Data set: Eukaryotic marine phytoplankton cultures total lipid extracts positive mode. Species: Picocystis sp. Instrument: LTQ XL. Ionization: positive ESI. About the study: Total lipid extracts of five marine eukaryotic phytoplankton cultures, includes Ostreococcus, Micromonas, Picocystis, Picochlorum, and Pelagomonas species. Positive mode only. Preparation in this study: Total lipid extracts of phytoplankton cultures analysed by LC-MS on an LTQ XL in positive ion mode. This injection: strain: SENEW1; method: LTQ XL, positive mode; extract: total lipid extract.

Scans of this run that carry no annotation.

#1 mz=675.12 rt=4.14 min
643.162 ; intensité 100 | 647.106 ; intensité 81 | 629.191 ; intensité 80 | 588.208 ; intensité 58 | 615.127 ; intensité 57 | 619.258 ; intensité 36 | 587.185 ; intensité 23 | 560.266 ; intensité 15 | 657.202 ; intensité 14 | 601.105 ; intensité 7 | 598.161 ; intensité 7 | 555.193 ; intensité 5 | 539.030 ; intensité 4 | 641.901 ; intensité 3 | 615.998 ; intensité 2

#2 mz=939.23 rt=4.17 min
629.184 ; intensité 100 | 661.157 ; intensité 66 | 660.307 ; intensité 42 | 907.311 ; intensité 28 | 643.223 ; intensité 27 | 821.386 ; intensité 20 | 574.230 ; intensité 19 | 630.257 ; intensité 15 | 543.259 ; intensité 14 | 659.214 ; intensité 12 | 852.359 ; intensité 12 | 601.210 ; intensité 12 | 662.263 ; intensité 10 | 628.086 ; intensité 5 | 879.313 ; intensité 5 | 921.290 ; intensité 5 | 633.207 ; intensité 5 | 853.420 ; intensité 4 | 644.232 ; intensité 4 | 602.262 ; intensité 4 | 822.483 ; intensité 3 | 908.388 ; intensité 3

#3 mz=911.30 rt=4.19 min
613.221 ; intensité 100 | 614.208 ; intensité 55 | 892.299 ; intensité 39 | 631.185 ; intensité 36 | 891.275 ; intensité 36 | 615.211 ; intensité 25 | 632.161 ; intensité 18 | 630.437 ; intensité 16 | 893.296 ; intensité 7 | 633.240 ; intensité 5 | 599.242 ; intensité 3

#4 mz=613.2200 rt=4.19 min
553.168 ; intensité 100 | 554.187 ; intensité 50 | 581.157 ; intensité 11 | 582.233 ; intensité 5 | 537.215 ; intensité 4 | 538.262 ; intensité 3 | 525.120 ; intensité 2

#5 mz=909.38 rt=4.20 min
613.213 ; intensité 100 | 891.262 ; intensité 49 | 631.170 ; intensité 29 | 630.159 ; intensité 26 | 629.206 ; intensité 21 | 614.271 ; intensité 8 | 580.212 ; intensité 5 | 553.205 ; intensité 3 | 599.241 ; intensité 2 | 632.284 ; intensité 2 | 581.212 ; intensité 2

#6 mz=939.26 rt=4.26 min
629.122 ; intensité 100 | 661.196 ; intensité 67 | 660.283 ; intensité 36 | 907.307 ; intensité 30 | 643.215 ; intensité 26 | 821.393 ; intensité 21 | 574.333 ; intensité 20 | 630.274 ; intensité 14 | 662.154 ; intensité 14 | 601.207 ; intensité 14 | 659.381 ; intensité 14 | 852.375 ; intensité 12 | 543.295 ; intensité 12 | 921.271 ; intensité 6 | 644.387 ; intensité 6 | 575.364 ; intensité 6 | 853.519 ; intensité 6 | 602.251 ; intensité 6 | 633.229 ; intensité 5 | 879.364 ; intensité 4 | 908.254 ; intensité 4 | 822.532 ; intensité 4

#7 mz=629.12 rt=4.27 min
601.206 ; intensité 100 | 602.348 ; intensité 12 | 525.137 ; intensité 10 | 555.243 ; intensité 6 | 585.237 ; intensité 2

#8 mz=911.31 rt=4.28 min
613.235 ; intensité 100 | 614.206 ; intensité 57 | 892.262 ; intensité 39 | 631.205 ; intensité 39 | 891.223 ; intensité 34 | 615.169 ; intensité 26 | 632.161 ; intensité 19 | 630.363 ; intensité 15 | 893.241 ; intensité 8 | 633.187 ; intensité 6 | 599.348 ; intensité 3 | 581.175 ; intensité 3

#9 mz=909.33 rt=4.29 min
613.197 ; intensité 100 | 891.229 ; intensité 46 | 630.275 ; intensité 26 | 631.164 ; intensité 23 | 629.211 ; intensité 20 | 614.282 ; intensité 5 | 580.155 ; intensité 4 | 599.233 ; intensité 2 | 581.225 ; intensité 2 | 553.174 ; intensité 2

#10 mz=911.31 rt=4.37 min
613.236 ; intensité 100 | 614.243 ; intensité 55 | 892.251 ; intensité 39 | 631.193 ; intensité 39 | 891.259 ; intensité 33 | 615.238 ; intensité 23 | 632.171 ; intensité 18 | 630.365 ; intensité 15 | 893.234 ; intensité 7 | 633.160 ; intensité 5 | 599.224 ; intensité 2 | 600.250 ; intensité 2

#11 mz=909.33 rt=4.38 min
613.171 ; intensité 100 | 891.205 ; intensité 46 | 631.122 ; intensité 29 | 630.178 ; intensité 27 | 629.178 ; intensité 25 | 614.228 ; intensité 5 | 580.221 ; intensité 3 | 553.278 ; intensité 3 | 632.240 ; intensité 2 | 599.357 ; intensité 2

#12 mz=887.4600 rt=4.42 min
591.222 ; intensité 100 | 609.209 ; intensité 82 | 869.370 ; intensité 44 | 592.281 ; intensité 23 | 610.325 ; intensité 20 | 870.387 ; intensité 12 | 531.199 ; intensité 5 | 607.255 ; intensité 2

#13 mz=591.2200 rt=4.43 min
531.217 ; intensité 100 | 559.122 ; intensité 35 | 532.204 ; intensité 26 | 560.281 ; intensité 24 | 515.289 ; intensité 9 | 541.248 ; intensité 3 | 514.147 ; intensité 3 | 516.216 ; intensité 2

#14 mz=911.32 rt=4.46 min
613.199 ; intensité 100 | 614.193 ; intensité 58 | 631.141 ; intensité 46 | 892.252 ; intensité 41 | 891.253 ; intensité 41 | 615.223 ; intensité 24 | 632.159 ; intensité 19 | 630.156 ; intensité 13 | 893.236 ; intensité 9 | 633.222 ; intensité 6 | 599.210 ; intensité 3

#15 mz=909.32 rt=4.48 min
613.175 ; intensité 100 | 891.235 ; intensité 57 | 631.171 ; intensité 31 | 629.175 ; intensité 28 | 630.194 ; intensité 28 | 614.275 ; intensité 5 | 580.177 ; intensité 4 | 599.294 ; intensité 3 | 553.264 ; intensité 2 | 632.316 ; intensité 2

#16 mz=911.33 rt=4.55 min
613.176 ; intensité 100 | 614.205 ; intensité 55 | 631.161 ; intensité 49 | 892.268 ; intensité 46 | 891.230 ; intensité 42 | 615.285 ; intensité 25 | 632.196 ; intensité 19 | 630.158 ; intensité 13 | 893.348 ; intensité 12 | 633.170 ; intensité 6 | 599.191 ; intensité 5

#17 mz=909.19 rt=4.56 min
613.186 ; intensité 100 | 891.295 ; intensité 48 | 631.158 ; intensité 32 | 630.237 ; intensité 32 | 629.190 ; intensité 31 | 580.151 ; intensité 4 | 890.692 ; intensité 4 | 599.309 ; intensité 3 | 553.166 ; intensité 2

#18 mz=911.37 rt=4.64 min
613.218 ; intensité 100 | 614.196 ; intensité 55 | 631.200 ; intensité 49 | 892.261 ; intensité 47 | 891.275 ; intensité 35 | 615.189 ; intensité 26 | 632.133 ; intensité 22 | 893.247 ; intensité 18 | 630.339 ; intensité 18 | 633.145 ; intensité 7 | 599.243 ; intensité 4 | 600.234 ; intensité 2

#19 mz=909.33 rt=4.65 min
613.191 ; intensité 100 | 891.226 ; intensité 59 | 629.237 ; intensité 34 | 631.125 ; intensité 33 | 630.178 ; intensité 32 | 614.159 ; intensité 6 | 599.241 ; intensité 4 | 580.197 ; intensité 4 | 632.232 ; intensité 3 | 553.212 ; intensité 2

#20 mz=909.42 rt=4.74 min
613.170 ; intensité 100 | 891.251 ; intensité 55 | 631.179 ; intensité 38 | 630.208 ; intensité 35 | 629.222 ; intensité 34 | 614.218 ; intensité 21 | 632.192 ; intensité 7 | 892.296 ; intensité 4 | 580.190 ; intensité 4 | 553.192 ; intensité 3 | 599.267 ; intensité 3 | 581.222 ; intensité 3 | 628.269 ; intensité 3

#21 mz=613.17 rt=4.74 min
553.203 ; intensité 100 | 554.251 ; intensité 17 | 581.144 ; intensité 10 | 537.187 ; intensité 5 | 582.250 ; intensité 2 | 525.194 ; intensité 2

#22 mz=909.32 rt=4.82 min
613.189 ; intensité 100 | 891.196 ; intensité 56 | 629.234 ; intensité 40 | 630.228 ; intensité 39 | 631.154 ; intensité 34 | 614.219 ; intensité 9 | 580.219 ; intensité 6 | 632.162 ; intensité 4 | 599.183 ; intensité 4 | 628.287 ; intensité 3 | 553.251 ; intensité 2

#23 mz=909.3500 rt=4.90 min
613.199 ; intensité 100 | 891.203 ; intensité 49 | 629.113 ; intensité 44 | 630.177 ; intensité 35 | 631.155 ; intensité 33 | 614.184 ; intensité 15 | 632.196 ; intensité 5 | 580.197 ; intensité 5 | 553.166 ; intensité 3 | 581.145 ; intensité 2 | 892.268 ; intensité 2

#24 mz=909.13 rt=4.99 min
613.158 ; intensité 100 | 629.220 ; intensité 54 | 630.228 ; intensité 43 | 891.203 ; intensité 39 | 631.153 ; intensité 35 | 628.210 ; intensité 6 | 580.213 ; intensité 4 | 599.237 ; intensité 2 | 553.266 ; intensité 2 | 581.255 ; intensité 2

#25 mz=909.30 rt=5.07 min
613.166 ; intensité 100 | 629.225 ; intensité 65 | 891.213 ; intensité 49 | 630.226 ; intensité 46 | 631.172 ; intensité 35 | 614.196 ; intensité 11 | 628.386 ; intensité 11 | 632.145 ; intensité 5 | 580.224 ; intensité 5 | 553.198 ; intensité 3 | 599.321 ; intensité 2 | 581.319 ; intensité 2

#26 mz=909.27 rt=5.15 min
613.176 ; intensité 100 | 629.255 ; intensité 91 | 891.213 ; intensité 56 | 630.233 ; intensité 53 | 631.138 ; intensité 39 | 628.334 ; intensité 14 | 614.205 ; intensité 8 | 632.240 ; intensité 5 | 599.222 ; intensité 3 | 553.260 ; intensité 3 | 580.251 ; intensité 2

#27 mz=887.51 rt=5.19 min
591.240 ; intensité 100 | 609.277 ; intensité 97 | 869.398 ; intensité 42 | 592.319 ; intensité 29 | 610.317 ; intensité 26 | 870.441 ; intensité 18 | 531.210 ; intensité 4 | 608.225 ; intensité 4 | 607.222 ; intensité 3 | 868.769 ; intensité 2 | 532.299 ; intensité 2

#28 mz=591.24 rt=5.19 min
531.210 ; intensité 100 | 559.221 ; intensité 28 | 532.217 ; intensité 27 | 515.235 ; intensité 13 | 560.247 ; intensité 8 | 516.288 ; intensité 4 | 513.207 ; intensité 3 | 541.241 ; intensité 2 | 459.211 ; intensité 2

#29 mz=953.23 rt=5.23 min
675.097 ; intensité 100 | 643.182 ; intensité 63 | 921.324 ; intensité 12 | 615.158 ; intensité 7 | 647.095 ; intensité 7 | 657.191 ; intensité 7 | 629.232 ; intensité 6 | 925.433 ; intensité 3 | 835.521 ; intensité 3 | 588.261 ; intensité 3 | 646.148 ; intensité 2 | 557.288 ; intensité 2 | 676.194 ; intensité 2 | 644.168 ; intensité 2

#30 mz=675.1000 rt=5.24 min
643.219 ; intensité 100 | 629.222 ; intensité 53 | 647.217 ; intensité 52 | 615.239 ; intensité 47 | 588.144 ; intensité 37 | 619.157 ; intensité 25 | 587.130 ; intensité 22 | 557.103 ; intensité 19 | 657.252 ; intensité 17 | 560.231 ; intensité 15 | 529.279 ; intensité 12 | 603.301 ; intensité 5 | 616.292 ; intensité 4 | 601.225 ; intensité 4 | 646.601 ; intensité 3 | 539.235 ; intensité 3 | 642.098 ; intensité 2 | 631.187 ; intensité 2 | 555.057 ; intensité 2
